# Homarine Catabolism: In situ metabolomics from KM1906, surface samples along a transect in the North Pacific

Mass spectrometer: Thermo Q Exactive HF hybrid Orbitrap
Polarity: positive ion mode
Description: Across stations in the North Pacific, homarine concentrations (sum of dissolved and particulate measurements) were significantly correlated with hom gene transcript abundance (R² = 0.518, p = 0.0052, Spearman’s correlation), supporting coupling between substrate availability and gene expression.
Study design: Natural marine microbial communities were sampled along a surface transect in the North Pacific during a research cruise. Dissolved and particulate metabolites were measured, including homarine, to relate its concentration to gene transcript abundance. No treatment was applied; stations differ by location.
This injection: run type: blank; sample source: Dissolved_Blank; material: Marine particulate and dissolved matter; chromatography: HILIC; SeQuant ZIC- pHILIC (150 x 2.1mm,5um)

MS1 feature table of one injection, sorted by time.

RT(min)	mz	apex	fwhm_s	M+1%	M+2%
15.98	115.123	1.0e5	98	-	-
15.99	133.097	3.1e4	37	-	-
15.99	500.891	2.9e4	55	-	-
15.99	600.850	2.5e4	65	-	-
16.01	313.984	3.1e4	115	-	-
16.02	277.098	1.7e4	56	-	-
16.04	474.894	8.1e4	179	-	-
16.04	435.951	2.6e4	59	-	-
16.06	139.050	1.7e4	27	-	-
16.07	398.913	2.7e4	103	-	-
16.09	165.068	1.7e4	60	-	-
16.09	209.154	1.6e4	9	-	-
16.15	127.075	1.6e4	79	-	-
16.18	320.969	1.7e4	59	-	-
16.20	321.914	2.9e4	118	-	-
16.20	495.935	1.7e4	67	-	-
16.20	303.903	1.6e4	65	-	-
16.21	77.039	3.6e4	38	-	-
16.23	656.845	1.7e4	36	-	-
16.26	60.058	1.7e4	19	-	-
16.29	322.910	9.9e4	180	-	-
16.29	75.094	1.6e4	7	-	-
16.29	443.899	1.6e4	54	-	-
16.31	381.881	1.8e4	79	-	-
16.32	123.117	2.0e4	222	-	-
16.32	404.859	1.9e4	81	-	-
16.35	578.868	2.9e4	55	-	-
16.35	582.839	2.7e4	10	-	-
16.35	475.894	2.5e4	109	-	-
16.35	188.128	1.7e4	231	-	-
16.37	504.862	2.5e4	38	-	-
16.40	254.988	3.1e4	11	-	-
16.42	127.087	2.6e4	10	-	-
16.42	97.065	1.9e4	167	-	-
16.42	171.102	1.6e4	44	-	-
16.46	240.884	1.6e4	57	-	-
16.48	162.907	3.2e4	55	-	-
16.48	457.880	3.0e4	18	-	-
16.49	395.920	4.5e4	178	-	-
16.49	423.869	1.6e4	21	-	-
16.51	77.039	3.7e4	10	-	-
16.51	367.094	2.8e4	7	-	-
16.53	101.079	1.7e4	52	-	-
16.54	123.067	3.1e4	231	-	-
16.54	184.889	3.1e4	29	-	-
16.56	399.891	5.6e4	182	-	-
16.56	113.060	1.8e4	18	-	-
16.57	318.939	3.7e4	166	-	-
16.60	390.964	3.7e4	123	-	-
16.60	443.899	1.6e4	32	-	-
16.62	93.045	1.8e4	45	-	-
16.73	234.134	2.8e4	11	-	-
16.73	178.123	1.9e4	6	-	-
16.81	141.051	6.1e4	63	-	-
16.82	124.041	3.0e4	101	-	-
16.84	143.049	1.6e4	6	-	-
16.87	165.068	1.7e4	9	-	-
16.88	77.039	3.7e4	15	-	-
16.88	88.022	1.7e4	26	-	-
16.95	333.056	1.9e4	35	-	-
16.98	289.248	1.7e4	6	-	-
16.99	416.862	1.7e4	36	-	-
16.99	101.035	1.6e4	47	-	-
17.07	418.895	2.0e4	68	-	-
17.07	135.067	1.8e4	66	-	-
17.09	295.973	1.7e4	5	-	-
17.12	502.881	2.3e4	65	-	-
17.12	94.046	2.0e4	27	-	-
17.14	473.898	2.4e4	38	-	-
17.15	124.097	1.8e4	20	-	-
17.15	294.973	1.8e4	69	-	-
17.17	141.051	5.9e4	22	-	-
17.18	340.268	1.9e4	51	-	-
17.18	230.175	1.6e4	33	-	-
17.26	129.957	2.1e4	43	-	-
17.26	141.091	1.6e4	75	-	-
17.29	296.918	2.2e4	40	-	-
17.29	506.853	1.6e4	39	-	-
17.31	141.051	6.3e4	18	-	-
17.31	268.893	4.0e4	65	-	-
17.31	404.859	2.2e4	54	-	-
17.32	203.956	7.2e4	90	-	-
17.32	122.007	5.5e4	91	-	-
17.37	85.051	4.6e4	14	-	-
17.37	124.051	2.8e4	190	-	-
17.37	70.041	2.1e4	20	-	-
17.37	86.097	2.1e4	31	-	-
17.37	151.112	1.9e4	21	-	-
17.37	122.060	1.7e4	27	-	-
17.37	373.948	1.7e4	38	-	-
17.37	211.062	1.7e4	11	-	-
17.37	273.960	1.6e4	11	-	-
17.39	95.061	7.5e4	25	-	-
17.39	96.056	5.5e4	13	-	-
17.39	123.056	4.0e4	15	-	-
17.39	107.061	3.0e4	10	-	-
17.39	159.022	2.7e4	13	-	-
17.39	137.057	2.6e4	13	-	-
17.39	334.090	2.0e4	88	-	-
17.40	144.928	1.0e5	94	-	-
17.40	97.040	7.1e4	20	-	-
17.40	108.045	2.0e4	17	-	-
17.40	106.066	1.7e4	9	-	-
17.40	125.108	1.6e4	70	-	-
17.42	202.922	1.2e5	83	-	-
17.42	120.056	4.9e4	16	-	-
17.42	140.959	4.4e4	89	-	-
17.42	77.039	4.1e4	46	-	-
17.42	375.938	3.7e4	64	-	-
17.42	277.098	2.5e4	16	-	-
17.42	479.863	2.2e4	67	-	-
17.42	73.040	2.0e4	49	-	-
17.42	144.081	1.9e4	17	-	-
17.42	128.082	1.7e4	50	-	-
17.43	69.045	3.0e4	31	-	-
17.45	97.051	2.2e4	21	-	-
17.45	315.921	2.0e4	60	-	-
17.45	202.933	1.7e4	54	-	-
17.45	125.082	1.7e4	70	-	-
17.45	279.903	1.7e4	61	-	-
17.45	115.051	1.6e4	36	-	-
17.46	220.925	4.1e4	65	-	-
17.46	344.892	2.6e4	177	-	-
17.46	184.920	1.8e4	18	-	-
17.46	207.018	1.6e4	20	-	-
17.46	227.261	1.6e4	4	-	-
17.48	168.946	9.5e4	80	-	-
17.48	136.950	5.1e4	79	-	-
17.48	300.885	4.0e4	71	-	-
17.48	109.076	1.6e4	22	-	-
17.49	250.051	2.2e4	103	-	-
17.49	128.144	2.0e4	59	-	-
17.53	198.001	2.1e4	57	-	-
17.53	438.843	1.7e4	27	-	-
17.53	195.122	1.6e4	47	-	-
17.54	304.248	1.8e4	246	-	-
17.54	375.116	1.7e4	22	-	-
17.54	274.894	1.7e4	64	-	-
17.54	218.895	1.6e4	30	-	-
17.56	141.051	6.0e4	32	-	-
17.56	274.910	2.7e4	30	-	-
17.56	482.837	2.2e4	50	-	-
17.56	297.960	2.2e4	47	-	-
17.56	213.078	1.9e4	24	-	-
17.56	186.912	1.8e4	45	-	-
17.56	421.873	1.7e4	77	-	-
17.56	252.046	1.6e4	39	-	-
17.57	164.930	5.0e4	60	-	-
17.57	212.936	1.6e4	21	-	-
17.59	346.982	2.0e4	87	-	-
17.59	112.087	2.0e4	66	-	-
17.60	96.958	8.0e4	104	-	-
17.60	186.944	4.8e4	65	-	-
17.60	120.973	4.5e4	80	-	-
17.60	452.881	4.0e4	32	-	-
17.60	374.904	2.6e4	47	-	-
17.60	242.907	1.9e4	25	-	-
17.60	435.951	1.8e4	9	-	-
17.60	127.087	1.6e4	24	-	-
17.62	234.918	9.4e4	55	-	-
17.62	142.948	6.1e4	65	-	-
17.62	240.919	3.8e4	72	-	-
17.62	275.928	2.6e4	37	-	-
17.62	208.935	2.5e4	12	-	-
17.62	106.972	2.2e4	37	-	-
17.62	370.982	1.9e4	72	-	-
17.62	280.900	1.8e4	57	-	-
17.63	162.929	1.3e5	184	-	-
17.63	165.068	2.2e4	19	-	-
17.63	333.056	2.0e4	30	-	-
17.63	227.263	1.9e4	63	-	-
17.63	171.960	1.7e4	8	-	-
17.63	353.906	1.6e4	17	-	-
17.67	78.956	3.6e4	78	-	-
17.67	170.154	1.7e4	132	-	-
17.67	230.916	1.6e4	44	-	-
17.68	378.863	1.9e4	52	-	-
17.68	107.967	1.9e4	26	-	-
17.68	149.117	1.8e4	11	-	-
17.68	304.937	1.6e4	74	-	-
17.70	111.040	1.6e4	11	-	-
17.71	151.097	1.7e4	85	-	-
17.71	60.058	1.7e4	16	-	-
17.71	311.945	1.6e4	21	-	-
17.74	77.039	3.9e4	6	-	-
17.74	207.018	1.8e4	103	-	-
17.76	584.792	2.1e4	15	-	-
17.76	109.076	1.7e4	19	-	-
17.76	171.102	1.6e4	77	-	-
17.77	640.787	2.3e4	7	-	-
17.77	562.810	2.3e4	24	-	-
17.77	182.027	2.1e4	27	-	-
17.79	179.064	2.3e4	20	-	-
17.81	365.952	1.9e4	6	-	-
17.81	340.348	1.7e4	6	-	-
17.82	60.045	1.1e5	248	-	-
17.82	362.848	9.0e4	21	-	-
17.82	258.937	2.7e4	17	-	-
17.84	592.836	3.7e4	13	-	-
17.84	579.781	2.2e4	11	-	-
